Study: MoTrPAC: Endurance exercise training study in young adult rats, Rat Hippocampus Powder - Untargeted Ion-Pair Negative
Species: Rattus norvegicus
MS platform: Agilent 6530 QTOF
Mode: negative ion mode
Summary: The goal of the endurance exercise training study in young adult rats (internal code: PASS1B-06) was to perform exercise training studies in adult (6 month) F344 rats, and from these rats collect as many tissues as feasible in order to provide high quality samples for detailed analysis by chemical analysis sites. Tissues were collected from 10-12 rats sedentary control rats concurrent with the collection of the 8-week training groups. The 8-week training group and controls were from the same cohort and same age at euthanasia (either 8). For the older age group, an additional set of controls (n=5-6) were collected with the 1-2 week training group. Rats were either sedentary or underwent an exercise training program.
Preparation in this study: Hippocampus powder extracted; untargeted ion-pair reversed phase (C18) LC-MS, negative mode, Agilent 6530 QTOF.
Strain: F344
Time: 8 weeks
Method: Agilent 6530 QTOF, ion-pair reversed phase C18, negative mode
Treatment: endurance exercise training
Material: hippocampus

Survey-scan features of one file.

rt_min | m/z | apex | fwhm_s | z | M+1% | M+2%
14.62 | 1198.059 | 1.3e3 | 10 | - | - | -
14.62 | 374.165 | 1.2e3 | 6 | - | - | -
14.62 | 978.033 | 1.2e3 | 7 | - | - | -
14.62 | 602.339 | 1.1e3 | 7 | - | - | -
14.63 | 227.202 | 4.7e3 | 6 | - | - | -
14.63 | 623.343 | 4.3e3 | 8 | 1 | 35 | -
14.63 | 518.269 | 3.6e3 | 6 | - | - | -
14.63 | 728.269 | 2.8e3 | 10 | 1 | 54 | -
14.63 | 1040.041 | 2.0e3 | 8 | 1 | 51 | -
14.63 | 725.289 | 1.9e3 | 8 | - | - | -
14.63 | 515.295 | 1.9e3 | 6 | - | - | -
14.63 | 545.283 | 1.8e3 | 5 | - | - | -
14.63 | 478.151 | 1.7e3 | 10 | - | - | -
14.63 | 633.279 | 1.6e3 | 8 | - | - | -
14.63 | 527.327 | 1.6e3 | 8 | - | - | -
14.63 | 1164.051 | 1.6e3 | 5 | - | - | -
14.63 | 468.281 | 1.5e3 | 14 | - | - | -
14.63 | 1160.043 | 1.5e3 | 13 | - | - | -
14.63 | 1060.033 | 1.4e3 | 13 | - | - | -
14.63 | 1029.024 | 1.4e3 | 11 | - | - | -
14.65 | 1129.150 | 3.5e3 | 11 | - | - | -
14.65 | 875.223 | 3.3e3 | 11 | - | - | -
14.65 | 900.050 | 2.0e3 | 4 | - | - | -
14.65 | 1110.033 | 1.3e3 | 12 | 1 | 76 | -
14.65 | 141.016 | 1.2e3 | 15 | - | - | -
14.65 | 1066.025 | 1.2e3 | 7 | 1 | 70 | -
14.67 | 557.429 | 5.2e3 | 7 | 1 | 38 | -
14.67 | 1038.425 | 4.4e3 | 7 | 1 | 63 | -
14.67 | 783.293 | 4.4e3 | 11 | 1 | 30 | -
14.67 | 1044.175 | 4.0e3 | 11 | - | - | -
14.67 | 706.274 | 3.3e3 | 7 | - | - | -
14.67 | 786.269 | 3.3e3 | 11 | 1 | 51 | -
14.67 | 353.201 | 3.1e3 | 6 | - | - | -
14.67 | 570.329 | 3.0e3 | 9 | - | - | -
14.67 | 1123.399 | 2.9e3 | 6 | 1 | 57 | -
14.67 | 554.453 | 2.4e3 | 6 | - | - | -
14.67 | 868.273 | 1.9e3 | 6 | - | - | -
14.67 | 1075.984 | 1.8e3 | 5 | - | - | -
14.67 | 478.147 | 1.7e3 | 9 | - | - | -
14.67 | 1190.564 | 1.6e3 | 8 | - | - | -
14.67 | 865.298 | 1.5e3 | 8 | - | - | -
14.67 | 1090.037 | 1.4e3 | 8 | - | - | -
14.67 | 1134.022 | 1.4e3 | 11 | - | - | -
14.67 | 1132.042 | 1.1e3 | 9 | - | - | -
14.67 | 1136.028 | 1.1e3 | 9 | - | - | -
14.68 | 902.427 | 4.7e3 | 6 | 1 | 50 | -
14.68 | 1188.560 | 4.2e3 | 9 | - | - | -
14.68 | 734.410 | 4.2e3 | 5 | - | - | -
14.68 | 880.442 | 3.9e3 | 5 | 1 | 50 | -
14.68 | 1009.381 | 1.9e3 | 5 | - | - | -
14.68 | 871.245 | 1.9e3 | 9 | - | - | -
14.68 | 591.253 | 1.8e3 | 8 | - | - | -
14.68 | 571.280 | 1.6e3 | 9 | - | - | -
14.68 | 655.251 | 1.6e3 | 11 | - | - | -
14.68 | 390.313 | 1.5e3 | 13 | - | - | -
14.68 | 824.556 | 1.5e3 | 7 | - | - | -
14.68 | 625.346 | 1.4e3 | 6 | - | - | -
14.68 | 727.640 | 1.3e3 | 14 | - | - | -
14.68 | 1020.029 | 1.2e3 | 10 | - | - | -
14.68 | 132.923 | 1.2e3 | 22 | - | - | -
14.68 | 1130.020 | 1.2e3 | 7 | - | - | -
14.70 | 397.226 | 2.8e3 | 7 | - | - | -
14.70 | 545.274 | 2.2e3 | 6 | 1 | 34 | -
14.70 | 632.276 | 1.7e3 | 13 | - | - | -
14.70 | 554.302 | 1.6e3 | 14 | - | - | -
14.70 | 497.315 | 1.6e3 | 7 | - | - | -
14.70 | 597.301 | 1.4e3 | 5 | - | - | -
14.70 | 761.209 | 1.4e3 | 8 | - | - | -
14.70 | 823.614 | 1.3e3 | 14 | - | - | -
14.70 | 1126.021 | 1.3e3 | 9 | - | - | -
14.70 | 1050.017 | 1.2e3 | 8 | - | - | -
14.70 | 1152.043 | 1.1e3 | 6 | - | - | -
14.72 | 640.249 | 3.9e3 | 8 | - | - | -
14.72 | 725.225 | 1.9e3 | 7 | - | - | -
14.72 | 911.753 | 1.8e3 | 9 | - | - | -
14.72 | 475.329 | 1.5e3 | 14 | - | - | -
14.72 | 810.207 | 1.3e3 | 7 | - | - | -
14.73 | 616.251 | 4.5e3 | 5 | - | - | -
14.73 | 327.196 | 2.6e3 | 11 | - | - | -
14.73 | 552.331 | 2.2e3 | 11 | - | - | -
14.73 | 637.280 | 1.9e3 | 7 | - | - | -
14.73 | 1045.179 | 1.5e3 | 11 | - | - | -
14.73 | 701.224 | 1.4e3 | 6 | - | - | -
14.73 | 787.611 | 1.4e3 | 14 | - | - | -
14.73 | 441.250 | 1.4e3 | 4 | - | - | -
14.75 | 529.291 | 1.9e3 | 6 | - | - | -
14.75 | 1130.147 | 1.3e3 | 10 | - | - | -
14.75 | 1170.022 | 1.2e3 | 10 | - | - | -
14.77 | 790.246 | 4.8e3 | 11 | - | - | -
14.77 | 809.599 | 4.4e3 | 14 | 1 | 53 | -
14.77 | 845.181 | 4.0e3 | 8 | 1 | 39 | -
14.77 | 494.332 | 2.9e3 | 14 | - | - | -
14.77 | 667.624 | 1.8e3 | 12 | 1 | 62 | -
14.77 | 967.461 | 1.4e3 | 8 | - | - | -
14.77 | 538.334 | 1.4e3 | 4 | - | - | -
14.77 | 471.999 | 1.4e3 | 7 | - | - | -
14.77 | 1038.014 | 1.3e3 | 8 | - | - | -
14.77 | 485.279 | 1.3e3 | 14 | - | - | -
14.78 | 760.204 | 5.3e3 | 10 | - | - | -
14.78 | 930.157 | 3.3e3 | 9 | - | - | -
14.78 | 676.230 | 3.0e3 | 7 | 1 | 36 | -
14.78 | 1015.134 | 2.3e3 | 8 | 1 | 41 | -
14.78 | 822.613 | 1.6e3 | 14 | - | - | -
14.78 | 401.897 | 1.3e3 | 8 | - | - | -
14.78 | 143.991 | 1.3e3 | 12 | - | - | -
14.78 | 542.302 | 1.2e3 | 9 | - | - | -
14.78 | 882.611 | 1.2e3 | 14 | - | - | -
14.78 | 469.027 | 1.1e3 | 14 | - | - | -
14.80 | 592.255 | 1.4e3 | 11 | - | - | -
14.83 | 872.386 | 5.0e3 | 4 | - | - | -
14.83 | 892.450 | 4.1e3 | 5 | - | - | -
14.83 | 688.234 | 3.6e3 | 10 | 1 | 51 | -
14.83 | 1071.467 | 3.6e3 | 3 | 1 | 68 | -
14.83 | 575.330 | 3.2e3 | 10 | - | - | -
14.83 | 1092.532 | 3.2e3 | 3 | - | - | -
14.83 | 611.216 | 2.7e3 | 4 | - | - | -
14.83 | 957.358 | 2.6e3 | 9 | 1 | 55 | -
14.83 | 708.297 | 2.5e3 | 6 | 1 | 52 | -
14.83 | 253.198 | 2.5e3 | 4 | - | - | -
14.83 | 1042.329 | 2.3e3 | 9 | 1 | 50 | -
14.83 | 810.540 | 2.3e3 | 10 | - | - | -
14.83 | 773.206 | 2.2e3 | 9 | - | - | -
14.83 | 130.935 | 2.2e3 | 10 | - | - | -
14.83 | 1176.498 | 2.1e3 | 4 | - | - | -
14.83 | 489.153 | 1.9e3 | 8 | - | - | -
14.83 | 586.283 | 1.8e3 | 7 | - | - | -
14.83 | 1156.436 | 1.7e3 | 9 | - | - | -
14.83 | 692.213 | 1.7e3 | 8 | - | - | -
14.83 | 652.329 | 1.5e3 | 5 | - | - | -
14.83 | 402.267 | 1.2e3 | 10 | - | - | -
14.83 | 712.276 | 1.1e3 | 9 | - | - | -
14.85 | 507.235 | 5.1e3 | 5 | 1 | 23 | -
14.85 | 1152.503 | 3.5e3 | 6 | 1 | 86 | -
14.85 | 721.359 | 2.3e3 | 5 | 1 | 46 | -
14.85 | 1047.466 | 2.1e3 | 6 | - | - | -
14.85 | 297.131 | 1.9e3 | 10 | - | - | -
14.85 | 492.129 | 1.8e3 | 8 | - | - | -
14.85 | 1172.565 | 1.7e3 | 4 | - | - | -
14.85 | 468.995 | 1.6e3 | 10 | - | - | -
14.85 | 1132.438 | 1.5e3 | 4 | 1 | 65 | -
14.85 | 496.106 | 1.4e3 | 7 | - | - | -
14.85 | 1039.957 | 1.4e3 | 10 | - | - | -
14.87 | 826.408 | 5.3e3 | 5 | 1 | 49 | -
14.87 | 496.276 | 4.7e3 | 10 | - | - | -
14.87 | 755.154 | 4.5e3 | 5 | - | - | -
14.87 | 552.289 | 4.4e3 | 7 | 1 | 44 | 24
14.87 | 691.242 | 4.2e3 | 8 | - | - | -
14.87 | 1148.567 | 4.1e3 | 3 | 1 | 63 | -
14.87 | 557.342 | 3.2e3 | 6 | 1 | 40 | -
14.87 | 1128.505 | 2.9e3 | 6 | 1 | 49 | -
14.87 | 848.389 | 2.7e3 | 5 | 1 | 49 | -
14.87 | 854.438 | 2.1e3 | 9 | - | - | -
14.87 | 1001.488 | 1.9e3 | 6 | - | - | -
14.87 | 772.242 | 1.7e3 | 5 | - | - | -
14.87 | 769.269 | 1.6e3 | 4 | - | - | -
14.87 | 112.977 | 1.5e3 | 8 | - | - | -
14.87 | 933.363 | 1.4e3 | 5 | 1 | 70 | -
14.87 | 928.018 | 1.4e3 | 5 | - | - | -
14.87 | 645.261 | 1.2e3 | 4 | - | - | -
14.87 | 584.306 | 1.2e3 | 6 | - | - | -
14.87 | 692.256 | 1.1e3 | 7 | - | - | -
14.87 | 1018.329 | 1.1e3 | 6 | - | - | -
14.87 | 491.287 | 1.1e3 | 10 | - | - | -
14.87 | 976.231 | 1.1e3 | 7 | - | - | -
14.88 | 860.190 | 4.5e3 | 6 | 1 | 38 | -
14.88 | 953.423 | 3.3e3 | 7 | 1 | 54 | -
14.88 | 945.161 | 2.8e3 | 6 | - | - | -
14.88 | 667.208 | 2.6e3 | 6 | - | - | -
14.88 | 470.227 | 2.5e3 | 10 | - | - | -
14.88 | 1038.397 | 2.2e3 | 7 | 1 | 72 | -
14.88 | 554.260 | 2.0e3 | 10 | - | - | -
14.88 | 925.098 | 1.9e3 | 7 | - | - | -
14.88 | 664.247 | 1.8e3 | 7 | - | - | -
14.88 | 408.160 | 1.6e3 | 7 | - | - | -
14.88 | 727.537 | 1.6e3 | 10 | 1 | 64 | -
14.88 | 981.945 | 1.4e3 | 11 | - | - | -
14.88 | 640.238 | 1.3e3 | 6 | - | - | -
14.88 | 1180.006 | 1.3e3 | 9 | - | - | -
14.88 | 1123.364 | 1.2e3 | 7 | - | - | -
14.90 | 983.922 | 4.7e3 | 10 | - | - | -
14.90 | 59.010 | 4.7e3 | 10 | - | - | -
14.90 | 580.074 | 4.5e3 | 9 | 1 | 25 | -
14.90 | 581.278 | 4.5e3 | 6 | - | - | -
14.90 | 494.260 | 3.7e3 | 10 | - | - | -
14.90 | 494.296 | 3.3e3 | 34 | - | - | -
14.90 | 834.987 | 2.4e3 | 9 | 1 | 42 | -
14.90 | 544.243 | 2.3e3 | 6 | - | - | -
14.90 | 396.116 | 2.3e3 | 10 | - | - | -
14.90 | 1004.929 | 1.9e3 | 9 | - | - | -
14.90 | 656.783 | 1.6e3 | 10 | - | - | -
14.90 | 367.189 | 1.3e3 | 6 | - | - | -
14.90 | 412.130 | 1.2e3 | 8 | - | - | -
14.92 | 570.243 | 5.3e3 | 7 | - | - | -
14.92 | 665.046 | 5.3e3 | 9 | 1 | 18 | -
14.92 | 750.015 | 3.0e3 | 9 | 1 | 24 | -
14.92 | 994.276 | 2.8e3 | 5 | 1 | 58 | -
14.92 | 435.179 | 2.1e3 | 4 | - | - | -
14.92 | 378.212 | 1.5e3 | 5 | - | - | -
14.92 | 1079.247 | 1.5e3 | 4 | - | - | -
14.92 | 758.279 | 1.2e3 | 8 | - | - | -
